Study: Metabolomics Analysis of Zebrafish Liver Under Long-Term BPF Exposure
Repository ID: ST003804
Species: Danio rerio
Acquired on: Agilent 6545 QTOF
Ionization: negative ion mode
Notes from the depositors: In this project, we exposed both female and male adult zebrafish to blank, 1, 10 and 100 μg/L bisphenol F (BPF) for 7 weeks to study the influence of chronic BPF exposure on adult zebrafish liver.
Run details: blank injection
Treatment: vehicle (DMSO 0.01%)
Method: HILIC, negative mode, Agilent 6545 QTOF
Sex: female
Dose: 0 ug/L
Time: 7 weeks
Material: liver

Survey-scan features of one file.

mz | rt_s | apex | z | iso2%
293.2 | 317 | 3.8e2 | - | -
311.1 | 317 | 3.8e2 | - | -
116.0 | 317 | 3.8e2 | - | -
272.9 | 318 | 3.6e2 | - | -
157.1 | 320 | 3.5e2 | - | -
287.1 | 322 | 4.2e2 | - | -
292.9 | 325 | 4.2e2 | - | -
325.2 | 326 | 2.6e2 | - | -
560.9 | 327 | 4.1e2 | - | -
211.0 | 331 | 3.4e2 | - | -
101.0 | 332 | 3.5e2 | - | -
143.1 | 334 | 3.7e2 | - | -
315.1 | 335 | 4.3e2 | - | -
341.0 | 335 | 3.9e2 | - | -
101.1 | 335 | 3.3e2 | - | -
123.9 | 337 | 3.4e2 | - | -
377.0 | 340 | 3.8e2 | - | -
188.0 | 340 | 3.4e2 | - | -
451.1 | 340 | 3.2e2 | - | -
157.1 | 340 | 3.1e2 | - | -
429.1 | 342 | 4.3e2 | - | -
97.0 | 342 | 2.9e2 | - | -
443.1 | 343 | 4.2e2 | - | -
145.0 | 343 | 2.9e2 | - | -
127.0 | 345 | 3.1e2 | - | -
201.0 | 353 | 3.6e2 | - | -
293.2 | 353 | 3.6e2 | - | -
173.0 | 353 | 3.4e2 | - | -
237.1 | 354 | 4.2e2 | - | -
439.0 | 354 | 3.8e2 | - | -
463.1 | 354 | 3.7e2 | - | -
107.0 | 354 | 3.2e2 | - | -
111.0 | 355 | 4.1e2 | - | -
541.1 | 355 | 3.1e2 | - | -
236.1 | 356 | 3.9e2 | - | -
117.0 | 356 | 3.5e2 | - | -
473.2 | 356 | 2.6e2 | - | -
353.1 | 357 | 4.1e2 | - | -
229.0 | 357 | 3.9e2 | - | -
157.1 | 360 | 3.3e2 | - | -
